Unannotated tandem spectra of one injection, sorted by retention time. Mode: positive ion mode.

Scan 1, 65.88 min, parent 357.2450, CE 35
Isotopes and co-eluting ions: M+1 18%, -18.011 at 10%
273.105:70 317.957:46 323.318:208 341.247:999

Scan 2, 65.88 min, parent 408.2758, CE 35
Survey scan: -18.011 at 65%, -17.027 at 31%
126.916:258 199.165:999 245.264:597 283.060:243 284.994:104 292.197:631 311.961:225 337.370:181 359.285:631 364.014:162 370.188:200 372.763:329 380.322:381 391.308:292

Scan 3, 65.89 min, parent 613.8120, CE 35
220.173:132 393.206:248 407.023:161 425.193:94 452.217:93 488.058:184 525.545:60 555.376:203 567.044:464 568.830:127 569.791:194 571.727:86 572.578:959 576.693:77 590.629:249 595.205:472 596.300:999

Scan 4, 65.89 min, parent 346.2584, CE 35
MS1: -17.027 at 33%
121.117:74 163.122:77 170.996:130 175.079:66 211.046:103 235.286:118 247.300:103 257.142:112 275.284:134 280.907:78 283.069:95 287.153:93 293.165:401 297.184:133 310.291:192 315.092:322 328.039:999 328.997:237

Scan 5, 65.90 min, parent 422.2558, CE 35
126.972:169 138.040:135 211.232:325 223.120:263 225.126:145 261.171:162 265.303:138 267.172:169 283.222:136 287.283:138 337.253:999 351.291:165 373.215:264 386.876:154 390.895:174 392.244:249 404.360:379 405.299:507

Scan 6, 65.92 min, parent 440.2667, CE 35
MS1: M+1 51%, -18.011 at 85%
225.225:373 237.044:162 276.984:125 282.137:138 286.954:534 295.099:97 303.006:401 321.173:268 333.394:90 339.125:189 365.702:458 367.249:162 386.429:132 387.149:419 398.806:166 405.334:143 420.383:313 422.369:999

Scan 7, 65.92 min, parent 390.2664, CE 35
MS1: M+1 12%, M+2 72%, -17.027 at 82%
135.984:67 136.947:34 269.117:37 341.324:999 355.149:411 359.102:101 372.798:279

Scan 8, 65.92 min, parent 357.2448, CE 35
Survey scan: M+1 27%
245.116:42 247.152:36 251.078:52 310.136:47 323.180:114 341.178:999

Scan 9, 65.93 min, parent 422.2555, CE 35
128.096:170 174.887:123 201.008:170 213.218:247 241.096:122 265.288:123 283.146:247 319.240:226 337.340:999 342.208:114 355.398:384 369.116:158 373.150:165 377.193:190 387.124:164 391.311:130 404.074:492 405.080:512

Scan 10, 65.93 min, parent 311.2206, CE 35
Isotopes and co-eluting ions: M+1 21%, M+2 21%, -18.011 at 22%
138.870:40 176.980:42 191.003:35 193.016:32 247.096:49 253.044:72 270.255:50 275.155:169 283.051:41 293.165:999

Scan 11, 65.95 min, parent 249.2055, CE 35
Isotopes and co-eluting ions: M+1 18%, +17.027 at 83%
100.882:47 116.886:87 148.878:57 172.863:999 174.907:109 230.952:121

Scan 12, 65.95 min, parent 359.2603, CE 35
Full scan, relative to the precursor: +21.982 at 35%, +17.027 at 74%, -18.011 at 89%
255.242:38 309.962:62 323.200:273 328.216:44 340.267:83 341.240:999

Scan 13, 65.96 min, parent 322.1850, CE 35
110.942:190 162.122:185 232.231:491 252.283:221 265.062:222 280.168:278 281.067:999 293.154:159 304.077:746 305.116:835

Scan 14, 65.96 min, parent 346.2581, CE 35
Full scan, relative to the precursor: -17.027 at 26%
126.848:585 140.902:587 180.908:574 192.228:419 192.962:280 203.136:252 231.183:363 233.226:494 235.084:459 239.209:705 287.149:999 315.368:972 329.226:857

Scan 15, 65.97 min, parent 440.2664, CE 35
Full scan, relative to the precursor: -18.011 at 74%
201.170:325 211.140:383 227.227:317 239.184:187 254.835:109 282.827:329 287.027:111 295.044:523 339.142:155 347.306:252 366.267:176 369.371:299 381.300:97 394.175:375 403.871:262 404.949:224 411.703:760 421.940:999

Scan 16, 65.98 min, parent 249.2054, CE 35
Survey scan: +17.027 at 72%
100.902:45 114.854:173 116.883:107 172.885:999 174.934:63 231.167:35

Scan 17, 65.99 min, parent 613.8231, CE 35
225.091:81 327.743:323 339.210:216 367.153:999 401.124:482 425.136:216 464.369:116 511.964:133 539.353:537 544.979:98 553.534:169 567.874:536 572.836:196 577.526:377 595.236:448 596.490:728 604.701:402

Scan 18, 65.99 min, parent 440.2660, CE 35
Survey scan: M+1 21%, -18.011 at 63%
171.075:155 222.157:108 229.249:347 265.324:196 313.142:271 324.094:183 340.290:262 360.129:136 375.234:163 379.053:170 384.206:287 385.221:166 387.046:358 394.155:150 422.127:999 422.814:436 423.502:190 432.009:368

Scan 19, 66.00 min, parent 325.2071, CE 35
229.251:33 268.173:417 269.201:999 284.089:70 289.065:34 307.228:320

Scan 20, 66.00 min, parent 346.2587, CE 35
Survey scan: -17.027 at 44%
158.892:118 167.812:77 170.091:140 183.033:329 199.003:132 225.103:183 242.830:366 251.075:156 268.960:203 273.931:199 275.277:999 289.139:115 290.997:121 293.361:89 304.968:132 311.112:537 327.882:206 329.225:653

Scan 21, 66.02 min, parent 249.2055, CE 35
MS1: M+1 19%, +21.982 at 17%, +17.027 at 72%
114.866:248 116.983:80 173.002:999 174.976:72 231.052:199

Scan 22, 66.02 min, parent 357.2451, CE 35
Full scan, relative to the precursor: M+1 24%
321.036:67 339.300:999

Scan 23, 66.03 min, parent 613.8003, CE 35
177.856:106 259.856:91 265.032:94 397.651:221 424.989:506 463.791:145 469.029:199 508.237:174 542.373:100 545.911:228 558.000:77 577.336:101 586.586:86 591.014:999 595.295:103 596.395:495 605.525:579 613.806:188

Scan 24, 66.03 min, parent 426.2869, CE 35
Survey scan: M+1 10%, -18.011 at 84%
200.848:61 245.090:137 250.131:43 271.209:48 309.287:54 320.955:42 327.068:71 337.254:131 339.278:151 357.278:52 382.126:80 382.750:40 385.105:109 386.958:95 390.733:457 408.059:999 409.259:118 423.869:78

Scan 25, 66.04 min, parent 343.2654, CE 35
325.235:999

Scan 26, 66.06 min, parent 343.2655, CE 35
307.299:30 325.278:999

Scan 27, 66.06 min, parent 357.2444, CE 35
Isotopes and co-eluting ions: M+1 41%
321.298:94 339.253:999

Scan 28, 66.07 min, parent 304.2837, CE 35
122.030:118 169.018:34 233.074:32 256.262:999 262.891:90 286.196:331 287.025:71

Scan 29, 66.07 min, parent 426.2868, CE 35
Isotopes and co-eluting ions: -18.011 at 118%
144.855:115 202.159:336 213.169:369 227.051:124 238.062:317 276.267:159 285.155:128 314.274:162 332.251:229 341.270:999 357.397:382 363.330:272 368.250:322 381.339:292 384.152:168 385.123:216 390.969:753 407.828:555

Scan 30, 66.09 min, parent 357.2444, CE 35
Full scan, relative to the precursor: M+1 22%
321.261:100 339.240:999

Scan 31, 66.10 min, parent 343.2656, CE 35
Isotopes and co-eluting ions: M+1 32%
325.239:999

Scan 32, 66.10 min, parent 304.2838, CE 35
122.034:60 168.956:38 256.285:999 262.906:40 286.220:211 287.064:65

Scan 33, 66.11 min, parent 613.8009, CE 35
317.359:397 454.868:327 501.245:425 541.116:385 543.031:158 550.410:157 551.397:244 557.392:248 569.508:125 571.288:186 577.406:142 578.111:236 594.215:174 595.397:999 596.154:796 597.453:979 598.804:199 604.435:343

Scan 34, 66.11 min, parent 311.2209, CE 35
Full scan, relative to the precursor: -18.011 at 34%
197.169:51 269.771:36 275.279:137 293.137:999

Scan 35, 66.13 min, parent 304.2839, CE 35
122.060:299 123.031:36 157.144:35 160.826:39 169.150:91 222.868:41 226.825:61 242.268:100 258.226:66 259.003:50 260.260:77 260.894:35 262.994:256 263.754:56 269.227:73 272.771:69 286.255:999 287.094:268

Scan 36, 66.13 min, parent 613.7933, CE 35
323.177:78 408.357:137 440.892:81 451.303:265 523.300:214 524.083:145 558.722:560 568.177:301 569.902:739 591.321:528 595.315:999

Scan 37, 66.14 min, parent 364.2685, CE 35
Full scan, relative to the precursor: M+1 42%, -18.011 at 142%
114.961:208 126.901:304 137.131:221 152.866:277 155.168:195 189.179:189 191.121:203 192.812:166 223.244:566 271.183:354 293.061:237 295.007:314 300.956:633 323.045:185 329.095:164 337.173:156 346.300:999 355.173:897

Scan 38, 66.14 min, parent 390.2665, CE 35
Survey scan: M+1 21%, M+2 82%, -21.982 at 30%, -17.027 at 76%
273.059:47 282.023:40 323.063:48 327.115:82 336.996:33 340.734:46 341.370:999 349.182:86 354.791:142 355.413:387 358.906:95 373.279:325

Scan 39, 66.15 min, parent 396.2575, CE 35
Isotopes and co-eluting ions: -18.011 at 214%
139.171:38 149.078:57 157.132:89 215.168:48 237.156:150 267.934:55 327.185:79 349.764:48 354.973:57 361.002:32 369.165:88 378.175:999 379.659:49

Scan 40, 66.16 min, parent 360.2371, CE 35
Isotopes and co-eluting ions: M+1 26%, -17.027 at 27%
154.942:150 185.053:185 199.136:132 203.166:157 207.211:156 235.027:104 237.032:198 247.033:122 249.272:231 271.079:100 289.274:159 307.076:259 311.194:251 324.277:313 325.079:513 341.295:265 342.229:999 343.025:508

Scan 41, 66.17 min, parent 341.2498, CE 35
121.097:33 203.084:57 211.231:52 279.793:35 295.160:55 323.388:999

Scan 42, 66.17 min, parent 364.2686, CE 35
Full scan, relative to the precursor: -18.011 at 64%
125.055:781 152.939:589 201.154:218 328.811:999 346.164:784

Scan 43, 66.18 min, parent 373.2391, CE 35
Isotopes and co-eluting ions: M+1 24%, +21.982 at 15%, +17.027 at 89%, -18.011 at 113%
198.961:90 214.836:95 281.160:207 324.301:746 331.690:336 355.051:999

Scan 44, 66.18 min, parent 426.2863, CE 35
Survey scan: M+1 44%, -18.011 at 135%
131.132:119 144.963:152 219.160:95 241.214:278 255.722:305 280.949:259 296.735:97 342.251:86 343.256:151 352.010:77 381.923:181 385.114:85 386.123:147 395.475:97 398.453:107 408.238:999 411.053:124 415.171:127

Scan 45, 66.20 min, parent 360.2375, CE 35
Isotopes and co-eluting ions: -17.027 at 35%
150.919:196 189.237:127 193.167:166 207.164:111 217.074:278 231.083:155 247.299:122 265.112:461 271.100:110 281.167:127 289.260:339 311.169:292 324.357:564 325.029:224 328.921:199 341.170:243 342.216:999 343.068:528

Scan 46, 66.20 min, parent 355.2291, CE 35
243.249:47 261.170:35 269.298:31 279.192:39 313.831:183 319.207:35 337.297:999

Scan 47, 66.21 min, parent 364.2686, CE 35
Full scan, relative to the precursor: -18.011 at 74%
122.847:332 136.888:200 175.152:251 193.224:233 205.033:191 211.097:302 216.895:190 247.191:221 292.138:237 296.841:281 307.113:286 314.978:249 318.172:804 323.179:312 327.765:221 328.780:999 347.197:173 353.752:378

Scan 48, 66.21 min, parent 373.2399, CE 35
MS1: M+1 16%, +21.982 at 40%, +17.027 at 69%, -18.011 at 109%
114.965:82 171.146:101 211.008:96 239.180:84 279.237:202 281.068:331 299.207:86 306.191:110 311.347:110 324.196:184 327.344:473 331.916:156 337.326:568 345.096:111 354.757:402 355.370:999 360.175:253 363.831:122

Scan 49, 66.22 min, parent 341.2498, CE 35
247.131:31 323.325:999

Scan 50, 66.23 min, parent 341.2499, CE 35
247.229:47 259.287:32 295.015:32 305.313:44 323.285:999

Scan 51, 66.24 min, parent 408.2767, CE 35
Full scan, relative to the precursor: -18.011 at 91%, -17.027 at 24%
123.162:143 180.990:178 184.800:171 226.852:68 237.061:370 255.049:168 277.799:579 320.168:248 358.723:455 359.437:191 372.128:138 372.735:154 391.363:999 406.038:211

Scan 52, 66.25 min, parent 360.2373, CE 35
114.890:471 123.070:454 169.109:325 183.183:309 184.957:253 194.995:370 205.107:273 211.088:343 235.052:296 247.192:431 249.204:253 255.135:385 279.314:288 283.106:328 289.192:539 311.129:476 325.207:999 329.277:581

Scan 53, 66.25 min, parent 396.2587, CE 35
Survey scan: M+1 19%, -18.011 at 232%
137.042:206 149.138:71 173.195:83 193.243:150 205.035:68 227.196:58 270.173:61 327.333:34 333.167:55 335.914:35 342.881:75 347.128:145 354.429:57 360.235:43 365.062:36 378.150:999 378.958:461

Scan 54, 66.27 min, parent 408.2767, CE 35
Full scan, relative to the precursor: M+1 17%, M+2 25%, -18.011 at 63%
143.006:78 174.792:172 183.111:277 215.076:71 231.181:93 257.069:162 265.310:364 281.304:233 322.936:80 345.085:89 349.809:210 355.361:184 359.001:131 362.391:62 367.275:145 380.043:124 390.275:999 391.261:726

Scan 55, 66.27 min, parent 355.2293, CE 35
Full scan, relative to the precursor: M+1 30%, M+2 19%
170.992:33 187.182:100 261.221:70 269.087:38 295.014:65 313.674:768 337.312:999 349.262:45

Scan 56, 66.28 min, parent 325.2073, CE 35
267.139:41 268.185:312 269.165:999 289.174:32 307.255:300

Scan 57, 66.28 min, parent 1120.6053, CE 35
486.369:255 515.667:282 890.362:381 990.109:999 1074.549:657

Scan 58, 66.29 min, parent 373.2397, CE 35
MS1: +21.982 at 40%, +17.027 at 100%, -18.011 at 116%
221.107:41 229.057:39 279.179:37 281.287:103 283.963:32 298.923:37 301.043:51 310.291:35 314.133:34 329.063:62 331.808:228 337.237:175 355.176:999 356.193:60

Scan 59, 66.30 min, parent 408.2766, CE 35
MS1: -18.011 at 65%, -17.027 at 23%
229.096:219 277.031:83 302.171:259 341.420:456 346.234:223 354.359:170 372.424:992 375.332:89 390.222:999 391.133:390

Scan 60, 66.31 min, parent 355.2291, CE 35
187.078:32 224.971:31 257.163:46 313.982:159 337.229:999 338.325:34

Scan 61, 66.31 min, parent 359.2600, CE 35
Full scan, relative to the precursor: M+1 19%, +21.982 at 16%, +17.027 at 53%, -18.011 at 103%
183.179:46 205.005:60 227.245:95 251.009:65 258.982:155 309.807:60 323.296:130 341.136:999 341.924:109

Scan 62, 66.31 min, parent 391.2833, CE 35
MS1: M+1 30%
128.902:170 148.966:735 155.168:320 278.786:77 279.926:95 334.246:98 342.855:83 374.401:999 375.379:140

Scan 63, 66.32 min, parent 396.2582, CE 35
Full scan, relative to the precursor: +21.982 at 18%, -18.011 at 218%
124.975:101 131.129:36 135.009:73 175.154:79 190.973:80 212.879:92 216.909:306 267.177:46 302.031:91 319.140:47 342.393:99 345.211:78 355.112:41 360.764:37 373.065:36 378.325:999 379.152:138 384.287:327

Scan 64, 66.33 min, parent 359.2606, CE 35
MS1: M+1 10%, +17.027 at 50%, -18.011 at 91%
191.114:30 251.140:72 295.199:53 313.111:68 323.209:226 341.262:999

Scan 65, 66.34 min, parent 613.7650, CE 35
220.997:286 510.939:174 538.471:999 577.200:482 596.178:216

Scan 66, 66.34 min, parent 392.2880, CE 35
124.920:101 148.992:999 149.975:560 166.829:186 167.966:123 169.135:148 226.804:84 261.734:214 278.806:343 279.993:666 325.365:213 332.227:118 334.222:78 339.092:115 342.932:401 356.958:307 374.173:129 375.099:561

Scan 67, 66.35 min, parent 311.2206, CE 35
174.990:35 193.010:34 196.960:43 210.996:36 250.995:47 275.334:140 293.112:999 297.184:34

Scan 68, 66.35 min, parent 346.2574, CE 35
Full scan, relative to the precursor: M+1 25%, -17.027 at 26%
113.072:190 169.036:154 173.181:201 179.126:328 231.287:186 235.276:152 246.100:381 250.829:174 253.201:287 257.195:509 269.128:177 275.334:501 279.131:194 282.780:163 297.080:238 314.969:254 328.152:999 329.048:420

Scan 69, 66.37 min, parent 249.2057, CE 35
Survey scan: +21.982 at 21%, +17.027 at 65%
100.983:63 114.950:340 116.985:76 118.886:46 172.805:999 175.029:63 186.963:46 203.256:41 221.265:53 230.904:184 232.008:56

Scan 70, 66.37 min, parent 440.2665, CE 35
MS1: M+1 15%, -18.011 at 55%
133.021:199 161.795:125 185.087:156 209.160:129 212.905:471 254.288:125 268.057:155 315.889:307 329.111:297 345.748:201 354.413:174 388.839:284 395.362:325 404.948:356 411.732:164 422.475:999 427.760:370 431.177:146

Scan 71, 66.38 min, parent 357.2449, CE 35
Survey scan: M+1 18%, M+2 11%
135.030:31 247.161:50 251.130:90 265.169:55 310.117:94 313.167:75 318.046:45 323.307:163 328.111:31 340.654:97 341.291:999

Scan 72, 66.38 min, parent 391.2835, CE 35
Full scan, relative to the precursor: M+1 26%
148.827:999 150.081:108 167.014:387 167.891:130 182.970:134 189.237:190 194.916:94 278.964:218 280.010:561 290.933:105 337.250:86 343.246:184 346.289:109 361.130:88 368.939:219 374.389:335 375.214:105 384.047:131

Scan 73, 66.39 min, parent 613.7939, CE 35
311.350:259 378.152:351 515.445:328 525.850:999 528.347:422 531.957:642 534.127:440 540.158:344 561.900:452 577.035:303 594.963:593 597.238:343

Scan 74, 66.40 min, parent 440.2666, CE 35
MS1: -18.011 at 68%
185.062:118 197.250:309 277.329:237 282.122:150 293.979:257 295.149:134 313.166:100 327.405:109 352.093:227 367.254:115 371.082:240 380.964:416 386.878:805 393.985:159 396.093:156 412.395:256 422.155:999 422.894:212

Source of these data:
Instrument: LTQ-FT (Thermo Fisher Scientific)
This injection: a blank or control run
Data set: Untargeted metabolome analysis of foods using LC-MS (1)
